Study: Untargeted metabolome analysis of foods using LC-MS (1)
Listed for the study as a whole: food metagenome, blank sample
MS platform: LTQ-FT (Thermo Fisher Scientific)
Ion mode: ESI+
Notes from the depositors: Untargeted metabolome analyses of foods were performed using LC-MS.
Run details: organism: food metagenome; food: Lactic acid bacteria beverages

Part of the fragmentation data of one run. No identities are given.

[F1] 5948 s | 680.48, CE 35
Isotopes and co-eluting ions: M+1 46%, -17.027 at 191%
mz;INTENSITY
267.0300;0.25
283.2903;0.22
373.1003;0.33
374.0524;0.22
409.2342;0.25
440.7634;0.41
514.6180;0.29
523.4581;0.24
529.4373;1.00
593.4968;0.32
631.9611;0.19
636.2043;0.32
639.4968;0.88
644.7140;0.55
662.7188;0.76
663.5117;0.89

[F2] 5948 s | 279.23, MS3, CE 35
mz;INTENSITY
88.9619;0.08
94.6977;0.07
120.8415;0.12
133.2418;0.11
136.9495;0.07
139.2887;0.10
144.9740;0.10
151.2134;0.12
153.2189;0.16
159.1062;0.04
161.1088;0.12
163.1628;0.05
167.0664;0.14
175.1219;0.04
183.0135;0.31
197.1601;0.16
203.2816;0.20
205.2036;0.04
221.2812;1.00
223.1274;0.09
235.3071;0.41
237.3441;0.54
243.4204;0.22
261.2515;0.74

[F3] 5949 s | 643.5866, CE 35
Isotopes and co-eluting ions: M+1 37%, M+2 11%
mz;INTENSITY
195.0752;0.11
209.1152;0.07
287.7771;0.08
297.1169;0.06
334.9047;0.05
373.2520;0.16
376.1477;0.19
391.3415;0.60
432.9335;0.20
444.9606;0.15
491.4697;0.11
513.3528;0.09
539.4307;0.15
561.1993;0.16
576.3376;0.15
580.3514;0.31
583.8366;0.11
597.1773;0.12
598.3826;0.17
599.4603;0.12
609.8216;0.13
625.6379;1.00
626.6466;0.61

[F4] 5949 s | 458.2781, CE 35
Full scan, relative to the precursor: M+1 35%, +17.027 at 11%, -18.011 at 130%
mz;INTENSITY
134.8526;0.20
152.9688;0.09
171.1297;0.09
188.8737;0.04
205.0390;0.19
215.9610;0.04
228.9208;0.04
251.2553;0.10
279.0168;0.06
315.2308;0.34
369.1268;0.12
381.1363;0.10
391.1151;0.11
395.6858;0.07
405.4842;0.10
408.1440;0.07
411.3418;0.08
412.1513;0.07
416.9356;0.10
422.4932;0.35
439.4467;0.68
440.2732;1.00
441.2621;0.23

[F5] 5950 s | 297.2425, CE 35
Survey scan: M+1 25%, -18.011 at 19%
mz;INTENSITY
125.1132;0.03
195.2064;0.03
196.9484;0.13
213.0018;0.03
221.0952;0.05
225.2665;0.02
227.2344;0.02
228.9933;0.02
237.1540;0.04
243.0965;0.08
255.1600;0.04
279.2014;1.00

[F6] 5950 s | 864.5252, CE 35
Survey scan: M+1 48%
mz;INTENSITY
310.7769;0.10
313.3004;0.07
329.2300;0.21
355.6979;0.17
372.9775;0.04
402.7473;0.08
525.1245;0.13
526.9677;0.09
639.3492;0.17
657.2758;0.05
671.3602;0.17
712.8455;0.14
743.2972;0.81
753.5477;0.06
836.0537;0.05
847.1997;1.00

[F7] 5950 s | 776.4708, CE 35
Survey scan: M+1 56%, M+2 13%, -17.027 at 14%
mz;INTENSITY
255.0508;0.02
308.8211;0.02
353.2679;0.02
355.3089;0.05
527.5170;0.05
551.3779;0.10
652.9534;0.04
655.3351;1.00
715.0269;0.03
758.8027;0.47
759.4108;0.54

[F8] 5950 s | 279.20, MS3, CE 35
mz;INTENSITY
124.9212;0.07
134.9188;0.08
136.9800;0.11
160.9449;0.09
169.2927;0.04
177.2399;0.08
183.0064;0.10
193.4490;0.06
197.2680;0.03
203.2706;0.28
221.0678;1.00
233.1383;0.15
237.2954;0.17
243.3035;0.42
259.0626;0.06
261.2343;0.42

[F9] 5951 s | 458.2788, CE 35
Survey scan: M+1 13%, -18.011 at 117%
mz;INTENSITY
134.9963;0.04
143.1214;0.07
144.8775;0.05
152.0090;0.09
179.1098;0.05
186.9436;0.11
201.1257;0.07
204.8725;0.31
207.0363;0.10
207.9846;0.16
243.0628;0.11
255.1755;0.07
263.8474;0.06
297.2924;0.16
328.3066;0.17
340.2562;0.11
343.9459;0.03
349.2476;0.13
366.0352;0.08
371.6958;0.25
377.3169;0.14
389.0658;0.08
391.3087;0.29
408.7416;0.68
409.3574;0.31
412.1778;0.12
416.4796;0.06
417.1400;0.09
419.7333;0.06
421.3336;0.28
427.2635;0.32
430.4272;0.30
439.4040;0.70
440.2292;1.00
441.2996;0.40

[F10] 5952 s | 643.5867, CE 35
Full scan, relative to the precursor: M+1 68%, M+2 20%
mz;INTENSITY
266.0485;0.31
286.9530;0.31
349.2987;0.62
371.2148;0.34
423.0600;0.79
434.2694;0.80
506.9914;0.16
508.2350;0.20
539.4109;0.70
601.9566;1.00
608.5958;0.38
612.3185;0.56
625.7813;0.39
643.5796;0.22

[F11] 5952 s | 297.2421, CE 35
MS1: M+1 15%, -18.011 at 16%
mz;INTENSITY
138.9780;0.03
154.9517;0.03
197.2009;0.03
210.9499;0.03
239.2706;0.19
242.9590;0.04
261.0586;0.05
279.2419;1.00

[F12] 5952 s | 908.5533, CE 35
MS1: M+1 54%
mz;INTENSITY
353.0395;0.04
419.4152;0.09
431.3857;0.03
459.2305;0.10
477.0624;0.15
479.1058;0.04
520.8171;0.04
567.3711;0.08
635.5233;0.03
655.4827;0.17
656.7261;0.06
681.0475;0.05
683.0721;0.16
686.8524;0.03
699.5549;0.02
741.3571;0.03
743.4824;0.03
783.4908;0.11
787.3049;0.48
848.7205;0.04
851.7428;0.06
871.5392;0.03
890.1193;0.03
891.2370;1.00
891.8963;0.04

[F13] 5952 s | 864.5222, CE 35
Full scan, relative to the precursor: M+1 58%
mz;INTENSITY
297.3564;0.02
308.9242;0.03
329.3591;0.04
337.3969;0.03
354.8570;0.03
397.0583;0.04
415.3277;0.05
417.1675;0.02
419.2730;0.07
477.3489;0.08
520.9028;0.04
525.2906;0.03
551.0958;0.03
576.6038;0.05
639.2355;0.04
697.5292;0.02
699.1678;0.10
719.5269;0.02
724.6017;0.02
727.5011;0.03
743.3313;0.65
746.3067;0.04
803.2360;0.05
815.0803;0.02
827.8418;0.05
847.2800;1.00

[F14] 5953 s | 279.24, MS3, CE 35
mz;INTENSITY
92.8358;0.04
96.8218;0.21
106.9060;0.08
108.8319;0.04
116.7164;0.08
118.9398;0.17
133.0909;0.21
135.1048;0.12
137.2343;0.05
149.2094;0.04
154.9591;0.12
163.2569;0.03
177.2314;0.12
181.0863;0.02
182.9404;0.20
189.0625;0.03
193.1475;0.08
194.9423;0.06
197.0002;0.31
203.1723;0.34
205.2790;0.10
209.1727;0.07
219.3183;0.09
220.3140;0.10
221.1763;1.00
237.1888;0.30
239.3816;0.03
261.1033;0.40

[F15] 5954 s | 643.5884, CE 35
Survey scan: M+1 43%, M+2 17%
mz;INTENSITY
194.9180;0.08
317.2030;0.22
373.2870;0.17
430.1158;0.32
481.2120;0.12
514.7463;0.23
548.0005;0.49
549.8114;0.22
576.5547;0.36
584.9295;0.21
590.1770;0.43
593.1630;0.33
625.3875;1.00
626.6271;0.69

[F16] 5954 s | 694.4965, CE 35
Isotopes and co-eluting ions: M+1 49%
mz;INTENSITY
607.4379;0.05
663.3716;1.00

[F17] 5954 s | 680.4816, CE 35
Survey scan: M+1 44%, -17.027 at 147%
mz;INTENSITY
513.8180;0.22
529.4522;0.64
536.2159;0.60
548.1901;0.26
551.1174;0.91
562.2285;0.21
592.3241;0.43
597.4337;0.22
620.3587;0.90
631.4586;0.29
649.7480;0.30
661.2780;0.33
662.3454;0.90
663.0373;1.00
663.6558;0.50
665.8224;0.34

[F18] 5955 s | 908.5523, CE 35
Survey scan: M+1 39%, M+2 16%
mz;INTENSITY
373.2851;0.10
415.0989;0.03
416.2499;0.02
417.3841;0.07
420.0683;0.03
427.2091;0.04
476.9969;0.09
509.2031;0.02
551.5306;0.02
593.1555;0.02
637.1939;0.04
640.5991;0.02
671.8787;0.02
682.8787;0.08
725.6898;0.03
741.2894;0.02
787.3325;0.42
847.5814;0.04
858.3038;0.07
891.1417;1.00

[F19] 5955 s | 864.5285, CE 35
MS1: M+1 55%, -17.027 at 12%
mz;INTENSITY
267.2177;0.22
311.1019;0.05
329.2628;0.09
373.0236;0.06
445.4500;0.03
477.3082;0.08
507.0145;0.02
521.0469;0.07
551.4092;0.04
567.5023;0.10
571.5464;0.04
611.5527;0.03
637.2090;0.02
639.2432;0.10
655.7258;0.03
697.2261;0.05
701.7346;0.02
727.7667;0.06
741.4757;0.03
743.2449;0.83
803.3571;0.04
827.8842;0.03
846.3270;0.06
847.4185;1.00

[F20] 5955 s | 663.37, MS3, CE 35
mz;INTENSITY
495.2936;0.05
551.3454;0.50
607.3475;1.00

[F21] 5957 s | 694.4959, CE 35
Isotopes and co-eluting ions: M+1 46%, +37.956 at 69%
mz;INTENSITY
606.8782;0.04
607.5455;0.06
636.4908;0.03
663.4431;1.00

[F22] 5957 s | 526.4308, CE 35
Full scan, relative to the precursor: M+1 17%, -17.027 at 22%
mz;INTENSITY
182.9720;0.03
264.9879;0.05
305.2780;0.03
309.2993;0.03
314.8183;0.04
355.1075;0.04
409.8627;0.08
445.3348;0.05
448.9426;0.04
464.9523;0.04
490.1743;0.05
491.3962;0.03
495.3047;0.05
507.9890;0.10
509.3044;1.00
519.4457;0.05

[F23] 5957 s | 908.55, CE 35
mz;INTENSITY
262.9929;0.03
265.1053;0.03
313.2602;0.03
329.3544;0.18
352.8223;0.03
373.2944;0.12
396.9443;0.04
414.7902;0.03
419.1732;0.04
432.7910;0.04
441.0955;0.08
477.1970;0.14
479.0583;0.05
505.1531;0.09
556.3588;0.04
592.9282;0.06
610.9965;0.06
639.2134;0.06
670.7078;0.02
683.0671;0.12
728.6486;0.09
743.4844;0.07
758.8298;0.04
787.4335;0.46
847.3497;0.10
890.3732;0.10
891.3579;1.00

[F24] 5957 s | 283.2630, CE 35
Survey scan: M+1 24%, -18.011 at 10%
mz;INTENSITY
81.0760;0.02
92.8679;0.06
95.1303;0.08
108.8626;0.13
114.9611;0.09
126.9145;0.04
135.1610;0.15
150.9931;0.03
166.8709;0.04
169.1089;0.05
171.0358;0.03
177.2126;0.10
191.2247;0.10
198.9341;0.03
225.2750;0.03
239.2580;0.12
240.8929;0.02
248.1342;0.03
255.2269;0.03
265.1579;1.00

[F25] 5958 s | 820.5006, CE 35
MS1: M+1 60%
mz;INTENSITY
239.1960;0.03
295.3359;0.07
296.8887;0.02
329.3547;0.15
373.1732;0.03
417.4466;0.03
461.1206;0.03
463.2775;0.04
469.5063;0.04
477.3387;0.07
507.5583;0.02
521.2321;0.11
529.8338;0.02
567.0650;0.03
570.4668;0.02
595.3233;0.08
600.7964;0.03
611.3377;0.06
653.2452;0.04
690.6238;0.05
699.3517;1.00
715.5780;0.07
741.7624;0.06
745.8187;0.04
758.7225;0.06
763.4527;0.03
784.0003;0.17
803.1787;0.91
803.8623;0.08

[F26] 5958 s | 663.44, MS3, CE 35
mz;INTENSITY
495.4552;0.08
551.3755;0.48
607.3619;1.00

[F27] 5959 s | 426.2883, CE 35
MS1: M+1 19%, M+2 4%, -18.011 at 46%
mz;INTENSITY
127.1479;0.07
144.8643;0.07
159.0305;0.39
168.8240;0.06
180.8382;0.22
233.8493;0.35
237.2073;0.22
247.0807;0.10
267.0145;0.09
278.9542;0.09
281.1696;0.38
313.1826;0.20
320.3884;0.16
323.3792;0.08
339.3969;0.31
367.0924;0.12
373.1526;0.09
377.2776;0.29
380.1731;0.28
391.4617;0.22
399.2595;0.33
407.4737;0.75
408.2006;1.00

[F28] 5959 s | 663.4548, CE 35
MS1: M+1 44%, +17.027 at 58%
mz;INTENSITY
495.2670;0.08
551.4122;0.41
607.3454;1.00
617.6871;0.02

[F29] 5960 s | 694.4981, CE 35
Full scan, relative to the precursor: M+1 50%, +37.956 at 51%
mz;INTENSITY
607.4690;0.03
663.4884;1.00

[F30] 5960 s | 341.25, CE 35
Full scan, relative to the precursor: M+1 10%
mz;INTENSITY
105.0432;0.03
141.0630;0.02
143.1370;0.06
149.0411;0.03
161.1317;0.03
223.0657;0.03
247.2241;0.04
257.1966;0.03
287.2752;0.04
295.3326;0.03
305.1516;0.02
323.3008;1.00
